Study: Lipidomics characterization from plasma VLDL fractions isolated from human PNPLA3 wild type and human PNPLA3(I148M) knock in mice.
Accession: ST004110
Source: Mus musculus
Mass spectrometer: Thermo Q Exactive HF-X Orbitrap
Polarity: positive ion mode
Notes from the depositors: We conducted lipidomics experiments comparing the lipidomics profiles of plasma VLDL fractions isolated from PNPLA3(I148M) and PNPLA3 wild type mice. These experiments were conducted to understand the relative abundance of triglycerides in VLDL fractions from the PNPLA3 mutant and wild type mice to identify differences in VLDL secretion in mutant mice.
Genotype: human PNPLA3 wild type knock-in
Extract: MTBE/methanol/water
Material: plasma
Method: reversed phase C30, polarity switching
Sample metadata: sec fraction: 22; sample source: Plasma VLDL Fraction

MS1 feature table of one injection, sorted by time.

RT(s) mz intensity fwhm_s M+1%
1147 381.3405 1.4e5 8 -
1147 278.1600 1.2e5 9 -
1148 945.6954 2.4e5 6 78
1148 291.2538 1.6e5 74 -
1149 864.7078 2.4e5 11 -
1149 323.2189 1.5e5 11 -
1149 315.1225 1.2e5 16 -
1149 725.6885 1.2e5 9 -
1150 990.7555 4.4e5 6 69
1150 914.7242 1.6e5 4 -
1150 263.1866 1.4e5 16 -
1151 1017.8934 3.5e5 7 70
1151 665.5985 1.7e5 19 -
1151 550.5390 1.4e5 10 -
1151 592.5650 3.3e5 23 -
1151 995.9110 3.0e5 7 65
1151 421.3518 2.1e5 79 -
1151 282.1174 1.4e5 31 -
1152 413.2661 5.5e5 195 32
1152 331.2091 1.6e5 106 -
1152 212.1757 1.5e5 41 -
1152 283.0699 1.2e5 15 -
1153 299.1098 4.9e5 420 -
1153 283.2243 3.2e5 167 -
1153 202.1437 1.7e5 79 -
1153 341.1569 1.6e5 47 -
1153 243.0193 1.5e5 36 -
1153 302.2336 1.4e5 26 -
1153 669.6291 1.4e5 8 -
1153 343.1538 1.3e5 16 -
1153 662.6644 1.3e5 5 -
1153 288.9219 1.2e5 13 -
1153 746.6610 1.2e5 9 -
1153 210.0850 1.1e5 5 -
1156 281.1597 1.6e5 23 -
1156 214.1801 1.4e5 17 -
1156 578.5705 1.3e5 11 -
1157 817.6110 4.7e5 6 72
1157 248.1120 1.3e5 11 -
1157 229.1912 1.2e5 5 -
1157 293.2085 1.2e5 18 -
1157 329.0050 1.2e5 7 -
1157 267.1434 1.1e5 15 -
1158 378.3211 1.5e5 36 -
1158 228.1456 1.4e5 10 -
1158 321.2643 1.3e5 11 -
1158 659.5139 1.3e5 14 -
1158 279.1441 1.2e5 11 -
1158 327.0082 1.5e5 18 -
1159 204.1595 1.9e5 413 -
1159 293.1722 1.8e5 42 -
1159 224.1500 1.5e5 5 -
1159 279.1575 1.3e5 14 -
1159 343.1536 1.3e5 12 -
1160 209.1648 1.4e5 53 -
1160 257.1723 1.4e5 11 -
1160 224.9341 1.4e5 13 -
1160 496.3846 1.3e5 4 -
1160 293.1968 1.2e5 21 -
1160 688.5205 1.2e5 8 -
1162 921.6946 3.1e5 5 -
1162 1037.7928 2.9e5 5 72
1162 531.5252 2.4e5 85 -
1162 295.2127 1.8e5 106 -
1162 392.2878 1.6e5 36 -
1162 407.3344 1.4e5 11 -
1162 301.1261 1.3e5 25 -
1163 890.7244 3.2e5 11 70
1163 266.1966 1.7e5 231 -
1163 207.1493 1.4e5 11 -
1163 743.6781 1.3e5 7 -
1165 660.6089 1.3e5 10 -
1165 341.1116 1.2e5 4 -
1165 518.2601 1.4e5 13 -
1165 210.0851 1.3e5 7 -
1165 241.0696 1.3e5 4 -
1166 922.6981 1.9e5 11 -
1166 801.4947 1.5e5 10 -
1166 323.2190 1.3e5 7 -
1166 305.0290 1.2e5 12 -
1166 360.3238 1.2e5 6 -
1167 918.7459 2.2e5 11 -
1167 210.1795 2.0e5 394 -
1167 766.7174 1.8e5 36 -
1167 258.1562 1.7e5 10 -
1167 235.1915 1.4e5 23 -
1167 483.2721 1.4e5 11 -
1167 430.3642 1.3e5 10 -
1167 276.1568 1.2e5 11 -
1168 840.7083 2.5e5 11 -
1168 453.3253 2.2e5 126 -
1168 496.3848 1.8e5 10 -
1168 329.1569 1.4e5 6 -
1168 264.1812 1.3e5 6 -
1168 578.5704 1.2e5 7 -
1169 561.5722 5.1e5 143 48
1169 659.6044 2.1e5 264 -
1169 278.2688 1.4e5 8 -
1170 751.6327 1.9e5 54 -
1170 222.1348 1.5e5 49 -
1170 240.1529 1.4e5 30 -
1170 306.0311 1.4e5 7 -
1170 261.2424 1.3e5 7 -
1171 261.1962 1.4e5 21 -
1172 263.1492 1.6e5 108 -
1172 283.0701 1.6e5 14 -
1172 265.1265 1.3e5 11 -
1172 337.1602 1.4e5 47 -
1172 338.1079 1.4e5 29 -
1172 331.2092 1.4e5 11 -
1172 214.1802 1.3e5 17 -
1173 255.1449 1.7e5 38 -
1173 283.1874 1.6e5 77 -
1173 365.1922 1.5e5 32 -
1173 293.2086 1.5e5 12 -
1173 662.6644 1.5e5 30 -
1173 648.6302 1.5e5 9 -
1173 288.9218 1.4e5 7 -
1173 249.1462 1.3e5 9 -
1173 321.2642 1.3e5 12 -
1174 452.3582 1.7e5 50 -
1174 272.9697 1.7e5 57 -
1174 686.6564 1.6e5 45 -
1174 211.1440 1.3e5 10 -
1174 432.2381 1.3e5 7 -
1175 963.6846 2.6e5 6 -
1175 761.6724 1.9e5 79 -
1175 243.0193 1.6e5 11 -
1175 278.1601 1.3e5 21 -
1175 659.5139 1.3e5 11 -
1175 564.5348 1.3e5 9 -
1175 483.2721 1.3e5 6 -
1175 228.1455 1.2e5 17 -
1176 1063.8098 4.3e5 5 64
1176 272.1855 1.7e5 35 -
1176 764.6761 1.7e5 4 -
1177 323.1825 1.8e5 84 -
1177 868.7305 1.6e5 10 -
1177 295.2491 1.6e5 39 -
1177 320.2559 1.6e5 43 -
1177 261.2423 1.5e5 15 -
1177 281.1722 1.4e5 21 -
1177 293.1721 1.3e5 9 -
1177 333.2397 1.3e5 18 -
1177 565.5573 1.2e5 7 -
1177 701.5829 1.2e5 5 -
1178 308.2432 2.1e5 274 -
1178 814.7147 1.6e5 22 -
1178 970.7731 1.6e5 4 -
1178 222.1712 1.2e5 11 -
1179 722.5891 4.5e5 229 -
1179 385.2925 2.3e5 278 -
1179 590.6067 1.8e5 51 -
1179 665.5992 1.8e5 32 -
1179 248.1241 1.8e5 124 -
1179 230.2479 1.5e5 14 -
1179 339.2140 1.3e5 25 -
1179 281.1596 1.3e5 12 -
1179 669.6289 1.2e5 13 -
1179 821.6635 1.9e5 8 -
1179 341.1570 1.5e5 19 -
1179 281.2335 1.3e5 8 -
1179 453.3980 1.1e5 8 -
1180 816.7087 4.8e5 12 56
1180 867.7280 3.7e5 18 -
1180 307.2490 1.8e5 152 -
1180 224.1500 1.5e5 18 -
1180 329.0050 1.4e5 10 -
1180 343.2456 1.3e5 11 -
1180 522.5081 1.3e5 11 -
1180 440.3139 1.2e5 6 -
1181 897.6943 4.5e5 6 63
1181 564.5557 3.0e5 44 -
1181 420.3319 1.9e5 8 -
1181 871.6789 1.7e5 12 68
1181 240.1531 1.5e5 9 -
1181 688.5211 1.3e5 13 -
1181 267.1436 1.2e5 9 -
1182 917.7429 2.3e5 5 -
1182 210.0985 1.6e5 19 -
1182 432.2804 1.4e5 18 -
1182 373.1830 1.4e5 12 -
1182 667.6628 1.3e5 8 -
1183 705.6387 5.5e5 169 -
1183 381.3404 1.6e5 25 -
1183 369.3495 1.5e5 14 -
1183 357.1519 1.4e5 8 -
1183 513.4199 1.2e5 7 -
1184 313.1982 1.4e5 21 -
1184 321.2643 1.4e5 8 -
1184 248.1120 1.1e5 11 -
1185 406.3291 3.8e5 230 -
1186 770.6905 2.3e5 91 -
1186 791.6922 2.2e5 36 -
1186 252.1811 1.7e5 33 -
1186 278.1603 1.4e5 8 -
1186 229.1048 1.3e5 6 -
1187 309.2033 2.2e5 60 -
1187 257.1143 1.5e5 7 -
1187 660.6100 1.3e5 6 -
